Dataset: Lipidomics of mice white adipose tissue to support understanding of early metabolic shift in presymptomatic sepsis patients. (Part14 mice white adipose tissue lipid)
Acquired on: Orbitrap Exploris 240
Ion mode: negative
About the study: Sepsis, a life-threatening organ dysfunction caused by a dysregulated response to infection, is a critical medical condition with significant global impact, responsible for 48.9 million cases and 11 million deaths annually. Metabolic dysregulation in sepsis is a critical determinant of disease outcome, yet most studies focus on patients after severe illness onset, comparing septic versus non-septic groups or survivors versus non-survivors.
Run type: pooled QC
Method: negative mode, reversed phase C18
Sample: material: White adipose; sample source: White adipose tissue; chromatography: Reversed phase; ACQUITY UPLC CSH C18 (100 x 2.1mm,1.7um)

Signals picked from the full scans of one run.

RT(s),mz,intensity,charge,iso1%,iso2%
815,778.575,1.2e6,-,-,-
815,937.111,1.1e6,1,65,-
815,936.113,9.3e5,-,-,-
815,993.650,9.0e5,-,-,-
815,1329.194,7.5e5,-,-,-
815,1012.132,7.3e5,-,-,-
815,847.646,6.0e5,-,-,-
816,1221.182,1.7e6,1,93,75
816,201.071,1.1e6,-,-,-
816,1132.133,9.3e5,-,-,-
816,567.088,9.3e5,-,-,-
816,954.130,7.6e5,-,-,-
816,1276.205,6.8e5,-,-,-
817,877.213,2.6e6,1,64,76
817,1199.287,2.6e6,-,-,-
817,1175.112,2.0e6,1,52,-
817,299.044,1.5e6,-,-,-
817,1228.210,1.4e6,-,-,-
817,203.074,1.3e6,-,-,-
817,1325.194,1.1e6,-,-,-
817,293.328,7.2e5,-,-,-
817,227.495,6.7e5,-,-,-
817,849.110,6.5e5,1,68,72
817,1025.237,6.1e5,-,-,-
817,294.077,5.4e5,-,-,-
817,522.084,4.2e5,-,-,-
817,1133.133,1.3e6,1,48,-
817,803.197,7.8e5,-,-,-
818,706.599,2.1e6,1,69,-
818,594.122,2.0e6,-,-,-
818,899.646,1.5e6,-,-,-
818,834.623,1.4e6,1,46,-
818,1252.147,1.0e6,1,86,-
818,1131.134,1.0e6,-,-,-
818,833.188,8.8e5,-,-,-
818,996.079,8.2e5,1,74,-
818,727.108,6.5e5,-,-,-
819,861.183,2.2e6,1,67,62
819,935.111,1.3e6,-,-,-
819,889.196,1.0e6,1,76,76
819,639.127,1.0e6,1,64,-
819,859.204,7.8e5,1,76,-
819,1272.207,1.4e6,1,105,106
819,1277.199,4.6e5,-,-,-
819,1211.154,3.5e5,-,-,-
819,955.122,3.5e5,-,-,-
820,1153.187,2.6e6,1,85,59
820,1151.188,1.9e6,1,97,-
820,1254.147,1.8e6,1,80,68
820,861.641,3.8e5,-,-,-
820,1184.194,3.7e5,1,100,-
821,1262.180,1.6e6,1,106,-
821,1258.145,5.0e5,-,-,-
821,491.359,3.2e5,-,-,-
821,1416.153,2.6e5,-,-,-
821,1292.173,6.1e5,1,69,41
821,1227.226,5.3e5,-,-,-
821,1213.157,4.9e5,1,108,-
821,1129.260,4.5e5,1,112,105
821,1379.220,4.2e5,-,-,-
821,754.575,3.9e5,-,-,-
821,870.667,2.9e5,-,-,-
821,1133.255,2.8e5,-,-,-
821,1212.155,2.7e5,-,-,-
822,844.651,7.7e5,1,60,-
822,1324.107,7.1e5,1,101,73
822,371.065,6.0e5,1,34,-
822,860.638,5.9e5,-,-,-
822,886.653,4.9e5,-,-,-
823,1328.195,1.0e6,-,-,-
823,1371.147,7.3e5,1,57,31
823,683.527,5.5e5,1,52,-
823,1225.184,3.5e5,1,58,-
823,844.605,3.1e5,1,76,-
823,1013.129,4.2e5,-,-,-
823,1104.177,3.7e5,-,-,-
823,1145.185,2.9e5,1,114,107
824,1205.060,1.2e6,1,114,-
824,1009.131,1.2e6,1,91,83
824,1084.147,6.1e5,-,-,-
824,1389.161,2.7e5,-,-,-
825,1295.109,7.2e5,1,112,-
825,1251.065,6.1e5,1,111,-
825,1066.224,4.6e5,1,91,-
825,1065.222,3.1e5,-,-,-
825,1085.218,7.8e5,1,93,91
825,1271.225,4.1e5,-,-,-
825,910.652,3.2e5,-,-,-
826,862.184,1.3e6,1,80,42
826,206.973,1.0e6,-,-,-
826,235.926,6.8e5,-,-,-
826,1050.150,6.0e5,1,101,76
826,661.110,5.7e5,1,66,45
826,1325.304,4.9e5,1,97,-
826,1026.245,4.6e5,-,-,-
826,1323.306,4.0e5,1,89,-
826,1040.123,3.6e5,-,-,-
826,1042.121,3.1e5,-,-,-
826,782.368,2.9e5,-,-,-
826,1383.078,2.7e5,1,94,-
827,968.227,2.1e6,1,79,74
827,521.083,1.8e6,1,48,29
827,861.183,1.4e6,-,-,-
827,1223.123,9.2e5,1,57,-
827,1191.098,9.1e5,1,113,-
827,1156.188,7.9e5,-,-,-
827,249.978,7.6e5,-,-,-
827,1074.171,7.5e5,-,-,-
827,1027.244,5.1e5,-,-,-
827,1025.242,4.1e5,-,-,-
827,978.231,4.0e5,1,96,59
827,1027.265,3.4e5,-,-,-
827,877.126,1.3e6,-,-,-
827,878.124,1.2e6,-,-,-
827,1429.117,1.1e6,-,-,-
827,879.124,1.1e6,1,46,25
827,1181.198,6.0e5,-,-,-
827,1337.067,5.2e5,1,115,-
827,709.542,4.8e5,-,-,-
827,1330.196,4.1e5,-,-,-
827,977.230,4.0e5,-,-,-
827,787.074,3.4e5,-,-,-
827,682.599,2.6e5,-,-,-
827,1352.123,2.6e5,-,-,-
828,1203.282,5.6e5,1,105,95
828,696.611,4.3e5,-,-,-
828,997.076,4.1e5,-,-,-
828,788.075,3.0e5,1,74,-
828,1214.143,2.6e5,-,-,-
828,1039.215,2.4e6,1,103,97
828,1077.189,4.8e5,1,71,71
828,1076.187,4.0e5,-,-,-
828,1176.106,3.7e5,-,-,-
828,1440.192,3.0e5,1,94,94
828,1174.110,2.7e5,1,70,-
829,638.573,9.3e5,1,46,-
829,1323.106,7.8e5,1,129,-
829,1427.117,6.9e5,-,-,-
829,710.630,5.9e5,1,57,-
829,772.586,5.2e5,1,42,-
829,850.112,3.4e5,-,-,-
829,664.589,3.2e5,-,-,-
830,854.672,1.1e6,1,51,-
830,859.690,9.4e5,1,64,17
830,1069.278,4.3e5,1,98,110
830,762.585,2.8e5,-,-,-
830,1091.221,2.4e6,1,94,-
830,694.599,2.3e6,1,45,-
830,1101.254,2.2e6,1,104,98
830,461.116,2.0e6,1,33,24
830,567.088,1.8e6,1,49,38
830,803.105,1.4e6,1,80,68
830,1173.223,9.9e5,-,-,-
830,1009.130,9.1e5,-,-,-
830,1013.197,8.3e5,-,-,-
830,1038.235,8.0e5,-,-,-
830,507.121,7.9e5,-,-,-
830,684.570,6.8e5,1,64,46
830,648.593,3.2e5,-,-,-
830,1379.108,3.0e5,1,118,107
830,1013.130,3.0e5,-,-,-
830,1398.032,2.7e5,1,136,-
830,1339.260,2.7e5,-,-,-
831,1145.093,2.5e6,1,98,108
831,1248.218,2.0e6,1,108,82
831,893.155,9.5e5,1,71,60
831,1390.002,5.5e5,1,70,66
831,1415.165,4.7e5,1,73,43
831,1102.051,2.8e5,1,65,-
831,798.601,2.8e5,-,-,-
831,1186.326,2.8e5,1,71,-
832,1247.217,1.5e6,-,-,-
832,1163.217,1.3e6,-,-,-
832,828.656,8.4e5,1,59,-
832,833.675,3.8e5,-,-,-
832,1166.211,2.8e5,-,-,-
832,1263.137,1.8e6,1,111,107
832,1380.221,5.4e5,1,87,-
832,1279.296,4.7e5,1,87,73
832,1472.345,4.5e5,1,126,104
832,708.614,4.4e5,1,41,-
832,1355.190,4.3e5,-,-,-
832,1432.120,4.0e5,1,81,-
832,1474.125,3.8e5,1,90,76
833,1154.183,1.0e6,-,-,-
833,1156.184,5.5e5,-,-,-
833,1215.132,5.4e5,-,-,-
833,1305.210,3.7e5,-,-,-
833,1302.205,3.3e5,-,-,-
833,1383.214,2.8e5,-,-,-
834,690.604,2.7e6,1,53,16
834,680.575,5.9e5,-,-,-
834,1338.194,1.7e6,-,-,-
834,1336.196,1.2e6,-,-,-
834,1340.190,1.1e6,-,-,-
835,1327.183,1.9e6,-,-,-
835,1430.118,1.2e6,1,60,-
835,664.588,1.1e6,1,40,-
835,1346.225,9.3e5,-,-,-
836,1012.199,1.8e6,1,86,44
